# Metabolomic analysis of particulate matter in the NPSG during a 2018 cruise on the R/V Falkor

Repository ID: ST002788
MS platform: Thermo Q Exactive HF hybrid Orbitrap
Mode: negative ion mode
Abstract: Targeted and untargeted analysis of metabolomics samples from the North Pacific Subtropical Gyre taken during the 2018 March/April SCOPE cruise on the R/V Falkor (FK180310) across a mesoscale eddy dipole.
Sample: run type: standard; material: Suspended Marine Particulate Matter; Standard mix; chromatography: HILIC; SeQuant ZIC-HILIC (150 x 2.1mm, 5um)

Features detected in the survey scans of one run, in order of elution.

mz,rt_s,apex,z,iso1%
164.046,959,1.3e5,-,-
80.011,959,1.3e5,-,-
198.956,959,9.2e4,-,-
122.035,960,6.0e5,-,-
130.040,960,5.0e5,-,-
133.051,960,4.1e5,-,-
157.051,960,3.8e5,-,-
147.067,960,2.8e5,-,-
60.957,960,2.4e5,-,-
160.051,960,2.4e5,-,-
173.046,960,1.9e5,-,-
146.035,960,1.7e5,-,-
116.024,960,1.4e5,-,-
108.056,960,1.1e5,-,-
188.057,960,1.0e5,-,-
143.070,960,9.7e4,-,-
208.949,961,1.2e5,-,-
60.869,962,5.1e5,-,-
134.071,962,1.2e5,-,-
171.138,962,1.2e5,-,-
156.942,964,1.1e5,-,-
60.869,966,3.8e5,-,-
127.039,966,1.5e5,-,-
60.978,966,1.3e5,-,-
84.008,966,1.3e5,-,-
172.062,967,2.2e5,-,-
94.004,967,1.7e5,-,-
123.019,967,1.3e5,-,-
226.054,967,9.3e4,-,-
100.039,967,9.1e4,-,-
61.017,967,4.3e5,-,-
61.036,967,2.2e5,-,-
60.947,967,2.2e5,-,-
61.005,968,1.6e5,-,-
61.009,969,1.7e5,-,-
61.017,970,4.8e5,-,-
60.967,970,4.8e5,-,-
60.957,972,3.5e5,-,-
139.050,972,1.4e5,-,-
149.994,972,1.3e5,-,-
185.082,972,1.2e5,-,-
82.029,973,7.8e5,-,-
122.035,973,7.6e5,-,-
105.045,973,7.2e5,-,-
120.056,973,7.0e5,-,-
163.062,973,6.3e5,-,-
107.024,973,6.0e5,-,-
110.035,973,4.1e5,-,-
133.051,973,4.0e5,-,-
108.019,973,3.9e5,-,-
147.067,973,3.8e5,-,-
138.066,973,3.6e5,-,-
98.024,973,3.2e5,-,-
93.008,973,2.9e5,-,-
190.073,973,2.0e5,-,-
166.061,973,1.7e5,-,-
203.093,973,1.6e5,-,-
146.035,973,1.6e5,-,-
312.398,973,1.5e5,-,-
188.057,973,1.2e5,-,-
311.398,974,1.0e5,-,-
60.869,975,5.3e5,-,-
202.073,975,1.8e5,-,-
174.940,975,1.3e5,-,-
184.062,975,1.2e5,-,-
61.005,976,1.4e5,-,-
259.119,976,1.3e5,-,-
198.078,977,1.9e5,-,-
60.976,977,1.4e5,-,-
191.093,977,1.2e5,-,-
220.945,978,1.4e5,-,-
165.019,978,1.2e5,-,-
61.027,979,2.5e5,-,-
99.044,979,1.0e5,-,-
100.039,980,1.3e5,-,-
130.040,981,5.9e5,-,-
118.040,981,5.6e5,-,-
119.024,981,2.5e5,-,-
96.056,981,1.4e5,-,-
228.089,981,1.4e5,-,-
129.018,981,8.1e4,-,-
122.035,982,6.6e5,-,-
60.869,982,5.5e5,-,-
66.009,982,5.3e5,-,-
90.009,982,3.2e5,-,-
94.004,982,1.4e5,-,-
249.970,982,1.3e5,-,-
110.024,982,9.9e4,-,-
164.082,982,8.5e4,-,-
227.276,983,1.5e5,-,-
89.023,983,9.6e4,-,-
215.093,983,9.0e4,-,-
111.936,983,8.9e4,-,-
84.008,984,1.3e5,-,-
105.959,984,1.0e5,-,-
150.066,986,4.9e5,-,-
114.935,986,2.4e5,-,-
123.019,986,1.7e5,-,-
74.024,986,1.7e5,-,-
61.010,986,1.3e5,-,-
60.979,987,1.2e5,-,-
171.138,987,1.0e5,-,-
220.944,987,8.2e4,-,-
108.039,988,1.2e5,-,-
135.982,988,1.1e5,-,-
261.913,989,1.1e5,-,-
60.869,989,4.4e5,-,-
288.958,990,1.2e5,-,-
61.006,991,1.2e5,-,-
149.962,991,9.5e4,-,-
61.010,992,1.5e5,-,-
60.974,992,1.5e5,-,-
188.057,992,8.5e4,-,-
60.980,993,1.5e5,-,-
166.054,993,1.3e5,-,-
66.009,994,5.7e5,-,-
150.030,994,2.0e5,-,-
216.089,994,1.9e5,-,-
160.062,994,1.4e5,-,-
164.046,994,1.2e5,-,-
178.062,994,1.2e5,-,-
179.057,994,1.0e5,-,-
68.013,995,6.6e5,-,-
92.024,995,5.9e5,-,-
159.067,995,3.9e5,-,-
166.061,995,1.4e5,-,-
311.898,995,1.2e5,-,-
124.051,996,3.7e5,-,-
183.067,996,1.2e5,-,-
111.936,996,8.6e4,-,-
129.091,997,9.4e4,-,-
60.869,999,5.0e5,-,-
60.974,999,1.5e5,-,-
150.958,999,8.2e4,-,-
213.073,1001,1.2e5,-,-
312.397,1001,8.1e4,-,-
61.011,1002,1.7e5,-,-
111.019,1004,3.1e5,-,-
61.027,1004,2.3e5,-,-
227.275,1004,1.6e5,-,-
216.089,1004,1.5e5,-,-
76.003,1005,9.5e4,-,-
127.050,1005,8.3e4,-,-
99.044,1006,1.2e5,-,-
311.898,1007,1.2e5,-,-
100.039,1007,1.2e5,-,-
94.004,1007,1.2e5,-,-
116.933,1009,1.4e5,-,-
174.940,1009,1.1e5,-,-
158.008,1010,1.2e5,-,-
105.959,1010,9.4e4,-,-
60.974,1011,1.5e5,-,-
60.869,1012,5.5e5,-,-
76.969,1012,1.4e5,-,-
143.070,1012,1.3e5,-,-
311.399,1013,9.1e4,-,-
61.003,1014,1.8e5,-,-
310.897,1014,1.4e5,-,-
215.093,1014,1.2e5,-,-
127.050,1015,1.7e5,-,-
239.106,1015,9.1e4,-,-
233.191,1015,8.3e4,-,-
228.089,1016,1.7e5,-,-
129.091,1016,1.3e5,-,-
142.040,1016,1.2e5,-,-
174.078,1016,9.5e4,-,-
158.046,1016,9.1e4,-,-
146.024,1017,1.3e5,-,-
61.017,1019,4.8e5,-,-
60.967,1019,4.3e5,-,-
108.019,1019,3.8e5,-,-
61.036,1019,1.7e5,-,-
60.974,1019,1.6e5,-,-
60.947,1019,1.2e5,-,-
105.935,1020,1.5e5,-,-
90.009,1021,3.7e5,-,-
156.056,1021,1.8e5,-,-
203.093,1021,1.6e5,-,-
200.057,1021,1.4e5,-,-
210.078,1021,1.3e5,-,-
213.089,1021,1.1e5,-,-
172.051,1021,9.0e4,-,-
119.060,1021,8.8e4,-,-
118.040,1022,5.5e5,-,-
147.067,1022,3.9e5,-,-
138.019,1022,8.0e4,-,-
144.056,1022,3.1e5,-,-
99.019,1022,3.1e5,-,-
108.056,1022,2.2e5,-,-
140.046,1022,2.2e5,-,-
110.043,1022,1.8e5,-,-
113.035,1022,1.7e5,-,-
176.046,1022,1.5e5,-,-
196.062,1022,1.3e5,-,-
225.089,1022,1.3e5,-,-
214.080,1023,1.8e5,-,-
61.009,1023,1.4e5,-,-
61.004,1024,1.7e5,-,-
85.028,1024,1.1e5,-,-
174.940,1025,1.2e5,-,-
